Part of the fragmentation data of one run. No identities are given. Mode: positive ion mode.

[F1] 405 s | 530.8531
> 50 %: 255.2311 | 5–20 %: 530.8481	529.3039	522.8335	256.2358	188.1002	177.1134	133.0806	89.0582 | ≤ 5 %: 522.3519	520.3564	510.2395	457.2737	439.7360	417.2296	387.3120	377.2077	351.7108	337.2261	293.1981	257.2429	255.1789	232.1382	227.2024	212.2143	175.1545	175.1314	135.1145	81.0706

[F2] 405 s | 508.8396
> 50 %: 255.2313 | 20–50 %: 227.2011 | 5–20 %: 507.2973	500.3301	256.2385	228.2043	177.1098	133.0851	89.0600 | ≤ 5 %: 506.3116	465.3424	447.2705	347.1699	315.2143	239.1566	232.1284	211.2076	210.1122	175.1311	175.0966	144.0754	137.1367	135.1190	124.0812	95.0862	83.0862	81.0698

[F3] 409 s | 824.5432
> 50 %: 824.5439 | ≤ 5 %: 820.5901	595.3311	256.2365	255.2304

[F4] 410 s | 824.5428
> 50 %: 824.5432 | ≤ 5 %: 821.5978	820.5907	595.3286	257.2390	256.2359	255.2314

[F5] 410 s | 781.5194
> 50 %: 779.5141 | 5–20 %: 781.5215

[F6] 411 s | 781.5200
> 50 %: 779.5136 | 5–20 %: 781.5200

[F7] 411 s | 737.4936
> 50 %: 735.4877 | 5–20 %: 737.4938

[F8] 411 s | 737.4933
> 50 %: 735.4875 | 5–20 %: 737.4941

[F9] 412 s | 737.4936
> 50 %: 735.4874 | 5–20 %: 737.4936

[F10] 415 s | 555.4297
> 50 %: 255.2317 | 5–20 %: 555.4299	537.4003	256.2350 | ≤ 5 %: 538.4039	133.0857	89.0598

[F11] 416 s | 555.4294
> 50 %: 255.2314 | 5–20 %: 555.4301	537.3995	256.2346 | ≤ 5 %: 538.4035	133.0854	89.0604

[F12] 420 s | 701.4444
> 50 %: 701.4456 | 5–20 %: 563.3005	547.3112	215.1262	199.1312	184.0747 | ≤ 5 %: 699.4710	699.4088	698.4946	642.7049	564.3160	563.5035	548.3099	508.3217	501.2670	479.2900	475.2568	447.2069	375.2095	325.2897	291.2333	287.1409	259.1503	255.2322	243.1166	238.1567	228.2017	227.2011	225.1570	216.1339	200.1336	183.1382	133.0873	109.1027	89.0619	85.1055

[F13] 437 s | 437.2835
> 50 %: 437.2869 | 20–50 %: 98.9836 | 5–20 %: 435.3017	377.2714	347.3148	317.2436	269.2419	163.1534	151.0956	89.0598 | ≤ 5 %: 418.3670	417.3003	397.2769	378.2854	375.2908	360.2900	313.1597	306.3130	303.3108	261.2379	231.0644	191.1734	167.1375	165.1558	107.0885	95.0832	81.0685	79.0524

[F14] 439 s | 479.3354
> 50 %: 479.3305	283.2639 | 20–50 %: 133.0853 | 5–20 %: 462.7817	419.2393	356.2942	285.2685	284.2624	283.1653	267.1804	255.7793	221.1465	193.0533	186.7819	184.1773	177.1141	163.8604	98.0983	91.0567	89.0601 | ≤ 5 %: 477.3189	463.3962	443.3649	374.3073	347.1528	335.2493	311.2907	270.2502	227.1983	178.1139	165.0873	131.0890	129.9729	105.0479	98.9833	85.0958

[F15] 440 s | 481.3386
> 50 %: 283.2635 | 20–50 %: 133.0851	89.0605 | 5–20 %: 479.3382	284.2676	221.1398	177.1130 | ≤ 5 %: 472.8446	284.1024	283.1779	265.1629	239.2424	199.1258	178.1181	168.1031	95.0820	87.0442	85.1025

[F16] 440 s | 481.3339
> 50 %: 283.2614 | 20–50 %: 284.2665	133.0855 | 5–20 %: 177.1125	89.0603 | ≤ 5 %: 479.3343	283.1727	221.1363	178.1130	175.0951	133.0521	124.0812	109.0990	95.0844	87.0435

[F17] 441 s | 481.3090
> 50 %: 481.3081	283.2630 | 5–20 %: 284.2639	177.1118	133.0855	89.0604 | ≤ 5 %: 479.3277	470.3151	239.2361	221.1373	199.1266	155.0982	95.0862	87.0439

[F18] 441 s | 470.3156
> 50 %: 283.2624 | 5–20 %: 470.3164	377.2176	284.2654	239.2356	177.1110	133.0858	89.0612	85.1018 | ≤ 5 %: 467.2776	441.2783	380.3215	331.1846	289.1640	285.2691	283.9975	240.2555	221.1360	210.1122	188.0976	166.0833	144.0808	134.0867	123.1143	111.1154	95.0840	93.0501

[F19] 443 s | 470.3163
> 50 %: 283.2627 | 5–20 %: 470.3157	284.2661	239.2365	221.1376	210.1162	133.0842 | ≤ 5 %: 468.3086	453.3198	422.3488	382.9779	351.7042	351.1992	307.2178	285.2744	254.1374	239.2027	236.1534	232.1254	188.1006	187.0940	166.0908	147.0677	144.0796	137.1325	97.1018	95.0858	89.0629

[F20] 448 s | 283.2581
> 50 %: 283.2612 | 5–20 %: 85.1034 | ≤ 5 %: 241.1372	236.8697	110.0742	87.0432

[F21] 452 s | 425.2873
> 50 %: 425.2907 | 20–50 %: 283.2680 | 5–20 %: 340.1111	233.1745	205.1899	191.0948	151.1171	87.0434 | ≤ 5 %: 422.2878	344.7948	192.1528

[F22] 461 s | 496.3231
> 50 %: 494.5654	255.2269	243.1530	146.0928	98.9831	89.0583 | 20–50 %: 493.5434	493.3480	493.3181	485.3282	435.3034	435.2591	419.2197	357.3287	329.1990	319.3002	311.2873	300.3014	284.2222	283.2718	254.1489	247.0550	236.9539	203.1310	194.1669	177.1120	175.1362	173.0164	149.1304	133.0867	123.1170	117.0786	111.0695	90.0618	87.0452	79.0529

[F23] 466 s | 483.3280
> 50 %: 483.3284	481.3507 | 5–20 %: 481.3027	425.3198	155.0967 | ≤ 5 %: 481.8192	481.5409	481.2457	480.4067	460.7245	363.3192	363.2356	346.9525	283.2610	282.9561	264.9407	254.9034	245.1152	175.0981	173.1397	161.1372	154.9565	153.1609	147.1203	117.0929	93.0692	88.0469

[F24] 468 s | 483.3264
> 50 %: 481.3494 | 20–50 %: 483.3246 | 5–20 %: 83.0860 | ≤ 5 %: 480.3447	465.3484	412.2282	382.9832	349.1778	345.3070	313.2455	243.1684	231.0843	209.1532	123.1175	98.9846	89.0596	87.0446

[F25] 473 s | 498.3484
> 50 %: 311.2924 | 20–50 %: 498.3494	312.2984	133.0855	89.0603 | 5–20 %: 496.3273	495.3089	353.2188	313.3058	200.1267	177.1111 | ≤ 5 %: 495.5832	478.4286	457.3319	441.2839	318.3254	313.1937	289.1667	281.2818	268.2749	267.2631	249.0425	222.1356	221.1384	200.1512	175.0960	165.1066	132.0757	131.0713	109.1021	95.0841	87.0449	81.0074

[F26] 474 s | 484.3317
> 50 %: 311.2936 | 20–50 %: 312.2975 | 5–20 %: 351.2083	166.0867	133.0884	115.1115	89.0607	85.1025 | ≤ 5 %: 482.5067	437.2370	429.2100	419.2212	377.7595	377.2104	313.2816	310.9785	268.2735	267.2639	265.2530	254.1407	238.1351	228.9982	214.1584	210.1108	208.1361	185.1327	177.1062	171.1367	171.0175	161.0969	144.0782	123.1184	117.0893	83.0825

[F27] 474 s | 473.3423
> 50 %: 311.2938 | 20–50 %: 312.2997 | 5–20 %: 471.3319	177.1117	133.0852	89.0598 | ≤ 5 %: 470.3500	313.2981	267.2693	249.2590	227.2020	221.1366	155.0989	143.1088	135.1238	117.0919	111.1151	95.0858	87.0443	81.0715

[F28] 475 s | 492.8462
> 50 %: 311.2932 | 20–50 %: 312.2968 | 5–20 %: 177.1139	133.0857	89.0600 | ≤ 5 %: 313.2988	221.1371	167.1809	155.0994	121.0991	117.0937	87.0447

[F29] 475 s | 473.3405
> 50 %: 311.2929 | 20–50 %: 312.2961	89.0604 | 5–20 %: 177.1105	133.0846 | ≤ 5 %: 471.3337	309.1842	267.2713	251.0600	188.1086	175.0921	173.1553	155.0993	134.0894	124.0804	111.1165	109.1005	95.0836	87.0434

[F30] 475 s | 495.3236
> 50 %: 495.3225	311.2939 | 20–50 %: 312.2972 | 5–20 %: 177.1099	133.0843	89.0609 | ≤ 5 %: 285.1915	267.2747	265.1627	254.1347	221.1350	183.1462	177.1690	174.0942	155.0990	137.1338	124.0797	109.1007	95.0869	90.0642	87.0437

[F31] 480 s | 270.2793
> 50 %: 270.2822 | 5–20 %: 222.8181	171.1135 | ≤ 5 %: 85.1007

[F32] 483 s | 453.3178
> 50 %: 453.3227 | 20–50 %: 311.2904 | 5–20 %: 387.7346	313.9675	243.1786	98.9842 | ≤ 5 %: 437.3589	326.6920	201.1626

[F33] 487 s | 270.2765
> 50 %: 270.2794 | 5–20 %: 211.2359	184.0257	85.0995 | ≤ 5 %: 154.1503	114.0922	109.1016

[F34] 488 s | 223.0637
> 50 %: 209.0113	207.0399	200.9722	190.9994 | 20–50 %: 192.0012	182.9572	156.9748	153.9841	137.9619	107.0851 | 5–20 %: 209.9998	165.1603	157.9660

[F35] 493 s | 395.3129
> 50 %: 395.3113 | 5–20 %: 393.2081	308.0360	253.0515	195.1250	87.0509	85.1035 | ≤ 5 %: 393.3051	393.1765	317.1161	193.1911	175.1422

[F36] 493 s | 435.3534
> 50 %: 98.9844 | 5–20 %: 312.2888	311.2957	268.0870	247.0117	100.9912	98.9539 | ≤ 5 %: 435.3523	433.2975	425.2152	418.3642	418.3153	417.3580	375.3272	315.2115	239.1776	233.1946	212.9987	199.0044	198.9661	197.0083	116.9944	114.0625	95.0849	89.0609

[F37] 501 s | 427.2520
> 50 %: 109.1010 | 20–50 %: 427.2548	393.3690 | 5–20 %: 409.3690	347.1464	337.2563	316.6970	313.2076	275.2735	266.0809	265.0818	231.2114	229.0004	213.0080	201.1311	198.9902	198.0035	194.9977	180.9921	179.0051	165.0874	162.0990	133.0848	128.1105	127.1148	110.1013 | ≤ 5 %: 425.2965	423.9817	412.3817	410.3312	380.3911	345.1799	268.2754	234.9931	212.0027	196.9806

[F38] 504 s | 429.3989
> 50 %: 109.1012 | 20–50 %: 427.3085 | 5–20 %: 427.2455	411.3850	411.0457	393.3694	383.2340	303.2828	277.2951	268.2845	229.9950	179.1475	178.9972	167.0765	153.0852	145.1231	127.1067 | ≤ 5 %: 412.3848	281.0988	267.2714	245.1268	208.9052	146.0603	135.1150	123.0796

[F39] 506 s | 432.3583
> 50 %: 432.3587	191.1076	98.9842 | 20–50 %: 164.0788	151.0709 | 5–20 %: 430.8143	430.3649	415.3542	414.3490	295.2957	267.1705	221.1336	216.0316	214.9831	195.9918	192.1095	189.0919	178.9989	176.1144	173.0914	165.0876	152.0820	145.0673	134.0934	127.1502	123.1189	121.0638	119.0819	116.9948	85.1024 | ≤ 5 %: 430.2701	202.1012	161.0898	138.0599	109.0997	95.0833

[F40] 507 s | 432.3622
> 50 %: 98.9844 | 20–50 %: 191.1076	164.0848 | 5–20 %: 430.3287	430.2596	415.1646	414.3529	375.3324	325.3405	325.3089	311.3069	285.1274	267.1022	229.0002	198.9970	189.0872	173.0954	172.1210	168.0622	151.0777	150.1017	131.0516	116.9927 | ≤ 5 %: 377.6548	283.0686	267.1761	258.1874	249.0111	230.0094	191.0714	171.0063	137.1287	111.1176	95.0832	86.1027	85.1000

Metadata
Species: Homo sapiens
Acquired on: maXis
Study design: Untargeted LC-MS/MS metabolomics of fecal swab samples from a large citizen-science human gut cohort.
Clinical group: unhealthy (not otherwise specified)
Extract: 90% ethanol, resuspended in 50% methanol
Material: feces
Study: AmericanGut3K dataset
Accession: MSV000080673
